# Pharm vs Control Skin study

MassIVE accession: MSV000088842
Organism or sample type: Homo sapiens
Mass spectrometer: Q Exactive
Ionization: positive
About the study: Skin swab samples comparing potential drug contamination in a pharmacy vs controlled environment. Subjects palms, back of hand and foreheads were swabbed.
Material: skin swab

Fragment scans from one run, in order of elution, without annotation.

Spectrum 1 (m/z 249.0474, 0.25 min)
129.0034 100
147.0140 85
249.0462 70
189.0246 67
143.0192 64
155.0191 61
159.0144 38
173.0297 36
161.0297 23
221.0510 15
177.0251 14
119.0191 13
131.0190 11
171.0142 10
101.0084 10
231.0355 8
98.9754 7
185.0296 6
149.0124 6
170.0298 5
153.0045 5
219.0355 5

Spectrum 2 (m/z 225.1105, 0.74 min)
225.1096 100
179.0704 15
111.0804 14
77.8842 12
95.0493 11
161.0595 11
165.0908 9
147.0807 9
113.0594 8
165.0548 8
93.0701 8
161.0968 7
123.0805 6
133.1014 6
121.0652 6
139.0751 6
99.0442 6
207.1003 6
137.0960 5
77.8803 5
137.0594 5
149.0598 5

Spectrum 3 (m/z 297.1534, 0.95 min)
177.0888 100
237.1216 14
77.8903 4

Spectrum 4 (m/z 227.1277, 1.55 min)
125.0962 100
227.1256 68
167.0707 44
123.0806 34
109.1012 29
99.0444 29
125.0599 26
149.0963 24
151.1120 23
107.0856 21
109.0652 19
69.0339 19
71.0496 18
98.9844 18
209.1539 17
95.0492 16
209.0808 16
121.1013 15
167.1071 14
135.0800 14
85.0651 13
97.0650 13

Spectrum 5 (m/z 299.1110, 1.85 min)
299.1104 100
263.0924 20
197.0804 17
281.1378 12
251.1273 11
221.1186 9
109.0650 9
55.0184 8
81.0338 8
73.0615 6
76.0847 6

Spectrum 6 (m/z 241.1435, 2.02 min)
99.0441 100
241.1418 82
95.0492 64
123.0806 64
109.0651 41
165.0913 36
223.1326 36
141.0911 35
139.0759 30
181.0848 28
71.0495 28
205.1227 26
111.0807 24
113.0599 24
137.0965 23
223.0965 23
135.0809 22
145.1014 20
153.0911 20
95.0859 18
159.0810 18
97.0650 18

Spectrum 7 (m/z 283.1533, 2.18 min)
283.1517 100
265.1428 44
99.0442 22
247.1329 13
95.0493 10
183.1017 7
109.0647 6
205.1218 6
165.0912 6
147.0807 6
123.0806 5
225.1103 5
137.0959 5
189.0916 5
207.1015 4
229.1228 4
159.1168 4
139.0753 4
93.0701 4
95.0856 4
121.1015 4
149.0962 4

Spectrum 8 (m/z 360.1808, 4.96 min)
149.0600 100
150.0633 72
105.0333 15
311.8633 6
106.0368 6
188.2286 4
77.9663 4
82.9922 4
252.1290 4
311.8937 4
81.0702 3
199.9730 3
89.9245 3
77.9625 3
